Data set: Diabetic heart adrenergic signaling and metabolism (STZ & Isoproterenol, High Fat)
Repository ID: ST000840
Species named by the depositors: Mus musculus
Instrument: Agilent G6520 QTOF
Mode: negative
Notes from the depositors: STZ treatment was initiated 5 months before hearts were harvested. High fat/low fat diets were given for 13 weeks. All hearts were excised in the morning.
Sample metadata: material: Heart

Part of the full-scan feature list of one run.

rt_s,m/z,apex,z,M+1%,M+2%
1808,273.888,6.9e2,-,-,-
1809,345.094,7.6e2,-,-,-
1810,367.245,1.2e3,-,-,-
1810,256.237,1.0e3,-,-,-
1810,274.883,9.0e2,-,-,-
1810,261.128,7.5e2,-,-,-
1811,325.184,8.1e2,-,-,-
1811,380.897,6.8e2,-,-,-
1812,284.269,8.5e2,-,-,-
1812,318.885,7.8e2,-,-,-
1813,249.038,1.2e3,-,-,-
1813,291.105,9.4e2,-,-,-
1813,241.220,9.1e2,-,-,-
1813,337.901,9.0e2,-,-,-
1814,314.907,1.1e3,-,-,-
1814,503.281,7.2e2,-,-,-
1816,310.905,8.0e2,-,-,-
1816,274.052,7.6e2,-,-,-
1818,192.072,8.4e2,-,-,-
1818,318.149,8.2e2,-,-,-
1819,330.979,8.6e2,-,-,-
1819,480.971,6.8e2,-,-,-
1820,561.324,7.2e2,-,-,-
1821,637.210,7.1e2,-,-,-
1823,316.884,1.1e3,-,-,-
1823,422.237,7.9e2,-,-,-
1824,177.043,1.2e3,-,-,-
1824,230.920,9.5e2,-,-,-
1824,120.038,8.5e2,-,-,-
1824,407.275,7.4e2,-,-,-
1825,337.903,9.4e2,-,-,-
1825,180.992,7.0e2,-,-,-
1826,195.907,1.0e3,-,-,-
1827,345.092,8.3e2,-,-,-
1829,958.239,1.1e3,-,-,-
1829,156.950,8.6e2,-,-,-
1829,253.022,7.3e2,-,-,-
1829,261.059,7.3e2,-,-,-
1829,984.991,7.1e2,-,-,-
1831,274.054,1.0e3,-,-,-
